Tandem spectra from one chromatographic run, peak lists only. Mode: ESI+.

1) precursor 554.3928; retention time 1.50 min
104.108; 2 / 184.074; 17 / 478.330; 7 / 496.340; 100 / 554.393; 12

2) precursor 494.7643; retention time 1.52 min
86.099; 6 / 100.112; 25 / 183.038; 26 / 229.001; 100 / 473.265; 27 / 477.212; 21

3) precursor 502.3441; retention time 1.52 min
88.077; 2 / 104.109; 4 / 119.088; 2 / 121.063; 2 / 133.084; 3 / 135.082; 3 /
161.016; 3 / 184.068; 2 / 247.206; 2 / 271.165; 3 / 291.226; 4 / 313.283; 3 /
319.283; 4 / 359.205; 3 / 361.269; 4 / 399.238; 4 / 415.230; 2 / 443.247; 2 /
443.274; 38 / 485.275; 3 / 485.349; 15 / 502.351; 100

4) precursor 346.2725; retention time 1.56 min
98.985; 40 / 100.114; 3 / 115.120; 4 / 140.999; 3 / 154.026; 3 / 172.989; 5 /
174.992; 26 / 176.990; 11 / 180.011; 3 / 196.037; 6 / 214.053; 13 / 251.003; 13 /
252.998; 24 / 258.017; 3 / 258.040; 5 / 284.019; 11 / 293.211; 3 / 302.032; 17 /
328.225; 5 / 329.005; 80 / 329.075; 4 / 346.275; 100

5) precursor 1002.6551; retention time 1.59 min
104.107; 1 / 459.244; 1 / 496.338; 8 / 510.354; 1 / 518.321; 5 / 519.321; 1 /
534.292; 3 / 754.986; 1 / 991.667; 23 / 992.668; 1 / 999.441; 1 / 1002.653; 100

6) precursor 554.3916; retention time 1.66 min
104.108; 3 / 184.074; 13 / 478.330; 8 / 496.340; 100 / 554.391; 14

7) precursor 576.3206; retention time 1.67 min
100.113; 11 / 165.032; 4 / 183.042; 12 / 229.003; 35 / 379.107; 13 / 417.160; 2 /
435.170; 100 / 459.250; 2 / 477.216; 98 / 518.321; 4 / 576.321; 93

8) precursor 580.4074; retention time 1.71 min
104.107; 2 / 184.073; 11 / 504.342; 7 / 522.355; 100 / 580.407; 16

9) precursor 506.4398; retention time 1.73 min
83.087; 1 / 100.114; 19 / 184.079; 1 / 239.138; 1 / 239.148; 2 / 365.304; 1 /
407.351; 3 / 461.194; 3 / 489.357; 2 / 506.440; 100

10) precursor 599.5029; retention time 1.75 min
59.063; 15 / 83.093; 1 / 101.115; 1 / 179.106; 1 / 184.068; 1 / 184.076; 1 /
185.075; 1 / 219.173; 1 / 319.195; 21 / 346.171; 2 / 402.278; 2 / 500.305; 2 /
526.278; 1 / 526.292; 2 / 541.378; 3 / 544.351; 1 / 564.436; 1 / 582.178; 1 /
599.498; 100

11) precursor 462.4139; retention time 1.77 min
83.088; 2 / 100.113; 33 / 147.059; 2 / 239.050; 2 / 282.185; 10 / 325.032; 2 /
325.048; 3 / 341.007; 2 / 341.023; 8 / 342.198; 5 / 343.185; 2 / 363.316; 4 /
379.166; 1 / 402.207; 9 / 409.309; 1 / 417.207; 2 / 421.168; 2 / 429.086; 7 /
444.289; 1 / 445.117; 7 / 445.218; 13 / 462.414; 100

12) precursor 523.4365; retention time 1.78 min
86.098; 4 / 104.108; 21 / 105.111; 6 / 125.000; 7 / 166.063; 2 / 184.073; 100 /
185.076; 30 / 258.109; 3 / 340.293; 6 / 446.272; 3 / 505.347; 57 / 521.686; 4

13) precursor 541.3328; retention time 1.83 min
104.110; 18 / 163.110; 12 / 219.174; 40 / 219.184; 13 / 325.209; 7 / 393.162; 5 /
393.171; 8 / 468.254; 6 / 469.414; 4 / 481.168; 6 / 481.304; 14 / 483.353; 18 /
483.371; 21 / 505.409; 12 / 505.433; 22 / 506.431; 6 / 511.789; 8 / 523.384; 8 /
523.425; 40 / 524.330; 11 / 524.405; 19 / 541.328; 100

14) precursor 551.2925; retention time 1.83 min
59.064; 10 / 60.064; 1 / 104.111; 2 / 119.086; 2 / 134.070; 1 / 164.953; 1 /
184.074; 6 / 185.074; 1 / 221.083; 1 / 229.001; 1 / 280.127; 1 / 295.101; 1 /
296.104; 2 / 436.171; 6 / 471.359; 8 / 491.232; 3 / 491.359; 2 / 492.239; 7 /
493.233; 1 / 534.286; 5 / 534.306; 1 / 551.299; 100

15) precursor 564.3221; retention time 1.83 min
74.096; 1 / 100.113; 17 / 119.088; 5 / 133.064; 2 / 220.126; 6 / 223.150; 5 /
235.147; 45 / 236.159; 2 / 237.164; 10 / 279.128; 2 / 281.106; 4 / 299.119; 4 /
313.135; 6 / 331.145; 26 / 339.250; 10 / 340.253; 13 / 413.187; 4 / 413.202; 3 /
435.183; 3 / 465.219; 12 / 547.269; 11 / 564.324; 100

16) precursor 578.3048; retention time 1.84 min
88.077; 4 / 88.114; 36 / 104.107; 3 / 147.020; 3 / 165.037; 3 / 183.042; 7 /
184.068; 3 / 229.003; 22 / 379.103; 6 / 435.168; 100 / 457.191; 4 / 457.209; 7 /
491.233; 27 / 518.249; 13 / 518.274; 4 / 520.344; 13 / 533.274; 3 / 561.286; 4

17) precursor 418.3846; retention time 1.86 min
83.088; 11 / 88.114; 6 / 100.114; 75 / 159.078; 8 / 177.092; 5 / 195.096; 4 /
319.160; 5 / 319.194; 17 / 345.208; 50 / 383.317; 8 / 401.228; 4 / 418.390; 100

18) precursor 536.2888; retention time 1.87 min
117.010; 2 / 147.021; 4 / 165.032; 7 / 183.042; 11 / 229.002; 33 / 379.104; 6 /
417.156; 2 / 435.169; 100 / 491.234; 23 / 501.388; 3 / 536.287; 22

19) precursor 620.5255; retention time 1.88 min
100.114; 8 / 184.074; 11 / 213.052; 9 / 259.012; 18 / 409.120; 7 / 465.181; 100 /
503.404; 3 / 521.243; 23 / 521.430; 2 / 561.290; 2 / 620.524; 19

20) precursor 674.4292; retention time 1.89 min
100.110; 1 / 184.074; 18 / 372.355; 1 / 467.190; 1 / 534.320; 1 / 534.355; 1 /
555.174; 1 / 575.406; 5 / 612.269; 2 / 614.165; 5 / 614.193; 5 / 614.331; 5 /
614.367; 1 / 615.299; 1 / 616.122; 1 / 616.172; 9 / 616.369; 1 / 657.337; 1 /
657.366; 1 / 674.437; 100

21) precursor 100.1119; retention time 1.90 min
53.042; 4 / 55.058; 100 / 83.088; 73 / 100.115; 63

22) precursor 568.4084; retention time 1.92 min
104.108; 2 / 184.074; 12 / 492.345; 6 / 510.357; 100 / 568.410; 16

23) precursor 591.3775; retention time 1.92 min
100.113; 7 / 101.112; 4 / 165.030; 3 / 183.041; 7 / 229.002; 28 / 230.007; 7 /
379.107; 4 / 380.108; 4 / 435.168; 42 / 436.174; 100 / 491.233; 7 / 492.237; 21

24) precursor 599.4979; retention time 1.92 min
59.065; 6 / 100.116; 2 / 104.108; 3 / 163.113; 6 / 179.105; 2 / 184.069; 4 /
219.173; 18 / 258.118; 1 / 319.198; 18 / 364.184; 4 / 371.219; 2 / 470.225; 15 /
510.349; 8 / 511.354; 6 / 512.363; 12 / 526.292; 15 / 539.200; 2 / 581.232; 3 /
581.383; 3 / 582.253; 2 / 582.374; 2 / 599.494; 100

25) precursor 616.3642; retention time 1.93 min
100.113; 9 / 119.086; 7 / 133.061; 3 / 133.085; 8 / 134.086; 3 / 177.116; 3 /
383.187; 3 / 416.259; 10 / 417.253; 10 / 417.269; 3 / 433.282; 3 / 451.216; 8 /
498.156; 4 / 517.226; 2 / 517.256; 15 / 554.309; 4 / 556.299; 5 / 557.163; 45 /
557.201; 5 / 599.459; 3 / 614.518; 3 / 616.359; 100

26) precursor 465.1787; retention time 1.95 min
71.051; 1 / 83.049; 1 / 113.005; 4 / 117.011; 6 / 147.022; 8 / 175.016; 2 /
195.039; 13 / 213.052; 49 / 224.062; 2 / 235.149; 6 / 259.010; 46 / 259.026; 15 /
331.131; 7 / 331.146; 4 / 353.056; 5 / 377.077; 11 / 404.990; 3 / 409.117; 8 /
432.106; 3 / 447.163; 3 / 465.178; 100

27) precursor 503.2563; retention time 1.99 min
83.050; 5 / 88.076; 2 / 119.085; 3 / 129.072; 5 / 133.065; 4 / 171.114; 10 /
175.014; 5 / 175.031; 2 / 227.051; 10 / 228.999; 2 / 231.078; 2 / 257.049; 4 /
257.065; 3 / 283.112; 6 / 313.120; 47 / 339.171; 4 / 369.180; 4 / 435.171; 2 /
445.774; 2 / 447.191; 64 / 503.256; 100

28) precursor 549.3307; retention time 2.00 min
119.086; 29 / 120.089; 11 / 133.065; 7 / 134.069; 2 / 263.128; 6 / 264.131; 6 /
307.116; 3 / 308.120; 2 / 377.090; 2 / 397.199; 3 / 398.204; 9 / 411.182; 2 /
412.184; 5 / 489.216; 2 / 532.277; 100

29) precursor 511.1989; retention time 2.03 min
86.098; 5 / 104.107; 7 / 124.999; 2 / 184.075; 36 / 185.073; 11 / 327.288; 1 /
434.288; 4 / 455.135; 67 / 492.351; 6 / 493.345; 28 / 511.200; 100

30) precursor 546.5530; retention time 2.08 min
86.100; 3 / 100.113; 4 / 146.982; 22 / 184.074; 7 / 341.307; 40 / 363.286; 3 /
385.251; 3 / 385.271; 2 / 486.239; 2 / 486.293; 2 / 487.282; 100 / 511.381; 4 /
529.250; 4

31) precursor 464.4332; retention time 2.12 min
88.078; 4 / 88.115; 25 / 171.136; 95 / 173.019; 8 / 210.222; 4 / 233.128; 4 /
292.300; 100 / 303.189; 10 / 310.309; 75 / 341.007; 13 / 343.019; 8 / 344.143; 5 /
345.214; 7 / 346.208; 4 / 390.281; 20 / 401.353; 13 / 406.171; 5 / 411.330; 7 /
429.336; 17 / 446.302; 78 / 447.313; 8 / 447.338; 36

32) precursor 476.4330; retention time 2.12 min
83.088; 2 / 100.112; 32 / 177.112; 2 / 195.124; 3 / 295.195; 41 / 296.196; 82 /
308.105; 2 / 355.214; 12 / 356.219; 28 / 377.319; 2 / 416.145; 2 / 416.254; 5 /
416.284; 7 / 459.283; 14 / 476.431; 100

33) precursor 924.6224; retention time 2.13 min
195.121; 30 / 377.328; 55 / 394.351; 100 / 531.277; 4 / 534.282; 3 / 548.285; 5 /
864.616; 2

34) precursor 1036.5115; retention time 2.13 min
119.086; 4 / 307.116; 2 / 397.202; 7 / 411.176; 4 / 531.273; 100 / 547.268; 3 /
548.298; 45 / 1036.506; 44

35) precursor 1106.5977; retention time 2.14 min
119.084; 3 / 397.210; 2 / 531.273; 25 / 554.263; 3 / 575.307; 15 / 576.329; 100 /
1106.586; 16

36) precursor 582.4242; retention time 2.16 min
184.073; 36 / 506.359; 4 / 524.370; 100 / 582.423; 17

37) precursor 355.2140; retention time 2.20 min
295.195; 100 / 313.203; 3 / 355.218; 12

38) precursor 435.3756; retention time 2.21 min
59.063; 16 / 83.051; 4 / 84.081; 2 / 117.009; 9 / 147.021; 10 / 165.032; 37 /
183.042; 36 / 229.004; 100 / 279.221; 7 / 336.269; 2 / 352.203; 10 / 377.194; 15 /
377.216; 18 / 379.091; 5 / 379.117; 3 / 399.329; 5 / 417.322; 11 / 435.378; 32

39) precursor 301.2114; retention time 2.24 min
57.073; 1 / 180.978; 8 / 188.998; 2 / 209.096; 2 / 283.262; 1 / 301.210; 100

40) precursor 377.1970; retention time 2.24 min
98.976; 2 / 256.964; 58 / 295.190; 18 / 317.018; 1 / 317.035; 3 / 317.190; 15 /
319.205; 3 / 321.022; 4 / 377.199; 100

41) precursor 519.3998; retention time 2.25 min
100.110; 3 / 104.108; 1 / 109.098; 1 / 239.165; 11 / 295.197; 17 / 301.214; 4 /
314.274; 2 / 314.287; 4 / 336.184; 2 / 367.265; 2 / 378.088; 4 / 389.346; 3 /
434.155; 2 / 459.201; 24 / 460.252; 12 / 463.172; 4 / 463.195; 3 / 483.385; 8 /
501.386; 9 / 502.212; 12 / 502.395; 5 / 519.400; 100

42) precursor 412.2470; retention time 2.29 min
55.059; 6 / 83.086; 12 / 91.054; 3 / 100.114; 92 / 133.068; 4 / 395.269; 3 /
412.250; 100

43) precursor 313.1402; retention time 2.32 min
65.043; 4 / 91.055; 92 / 149.022; 100 / 205.079; 17 / 205.094; 5 / 212.143; 3 /
271.938; 6 / 313.145; 39

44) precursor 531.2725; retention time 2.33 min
119.086; 45 / 133.065; 11 / 135.079; 1 / 199.114; 1 / 235.149; 3 / 237.165; 1 /
243.102; 2 / 263.127; 5 / 277.114; 1 / 279.126; 2 / 307.119; 3 / 397.207; 5 /
411.181; 7 / 472.314; 5 / 531.276; 100

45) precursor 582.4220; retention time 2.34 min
104.107; 2 / 184.073; 10 / 506.361; 6 / 524.372; 100 / 582.426; 12

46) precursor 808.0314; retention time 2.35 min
104.107; 2 / 487.279; 25 / 546.353; 100 / 808.032; 20

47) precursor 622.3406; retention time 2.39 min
100.115; 1 / 104.107; 3 / 162.950; 2 / 184.072; 5 / 192.958; 1 / 240.096; 1 /
323.226; 1 / 399.330; 2 / 447.216; 3 / 459.209; 4 / 459.243; 1 / 487.260; 1 /
503.230; 1 / 503.250; 2 / 506.294; 7 / 524.363; 1 / 546.339; 3 / 562.280; 1 /
562.318; 8 / 563.271; 1 / 563.312; 2 / 622.339; 100

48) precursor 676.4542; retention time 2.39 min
184.073; 21 / 435.173; 1 / 524.369; 1 / 557.154; 1 / 557.166; 1 / 616.177; 32 /
616.428; 1 / 640.465; 1 / 676.454; 100

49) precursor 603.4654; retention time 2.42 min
321.211; 100 / 603.466; 66

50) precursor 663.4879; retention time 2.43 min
321.211; 91 / 381.236; 7 / 603.464; 100

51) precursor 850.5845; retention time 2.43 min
214.157; 3 / 465.238; 14 / 487.278; 10 / 546.353; 46 / 547.345; 2 / 568.328; 4 /
568.349; 1 / 637.295; 2 / 659.293; 3 / 667.455; 2 / 790.432; 2 / 791.434; 1 /
850.587; 100

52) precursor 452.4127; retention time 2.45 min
89.061; 14 / 133.085; 24 / 151.096; 3 / 177.112; 7 / 195.121; 4 / 239.149; 100 /
435.369; 47

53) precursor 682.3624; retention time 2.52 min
337.025; 1 / 393.085; 1 / 469.116; 1 / 525.179; 3 / 581.240; 13 / 637.303; 25 /
682.363; 100

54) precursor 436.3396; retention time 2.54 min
82.991; 8 / 149.017; 20 / 149.027; 67 / 167.033; 51 / 195.128; 61 / 229.003; 13 /
230.011; 19 / 293.174; 21 / 353.196; 8 / 391.278; 100 / 391.293; 16 / 391.342; 33

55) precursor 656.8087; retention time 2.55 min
337.022; 4 / 525.177; 6 / 526.180; 5 / 527.184; 9 / 581.239; 23 / 582.246; 9 /
583.243; 37 / 584.249; 3 / 637.304; 62 / 638.306; 4 / 639.310; 100 / 640.311; 6 /
648.297; 2 / 654.336; 6 / 656.811; 17

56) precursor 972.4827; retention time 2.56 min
581.243; 15 / 637.304; 100 / 638.311; 3 / 654.331; 29 / 972.479; 21

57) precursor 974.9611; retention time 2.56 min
581.246; 13 / 582.247; 2 / 637.304; 100 / 638.302; 10 / 639.312; 9 / 640.313; 5 /
641.323; 3 / 654.333; 19 / 655.326; 3 / 659.285; 73 / 974.952; 73

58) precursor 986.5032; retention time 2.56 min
581.244; 9 / 637.302; 100 / 654.332; 17 / 659.288; 7 / 675.260; 7 / 676.257; 4 /
677.266; 4 / 682.361; 82 / 683.354; 3 / 986.494; 22

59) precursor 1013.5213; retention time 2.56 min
100.113; 3 / 581.245; 9 / 637.306; 100 / 638.315; 3 / 654.332; 23 / 736.407; 88 /
974.925; 6 / 1013.514; 35

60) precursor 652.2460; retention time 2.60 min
465.188; 10 / 579.221; 19 / 581.250; 8 / 635.265; 19 / 635.290; 100 / 635.336; 9 /
644.318; 18 / 652.255; 15

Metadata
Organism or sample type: Homo sapiens
Run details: clinical group: scleroderma, low risk of PAH; material: plasma; treatment: rest; method: reversed-phase LC-MS, positive mode, QTOF
Project: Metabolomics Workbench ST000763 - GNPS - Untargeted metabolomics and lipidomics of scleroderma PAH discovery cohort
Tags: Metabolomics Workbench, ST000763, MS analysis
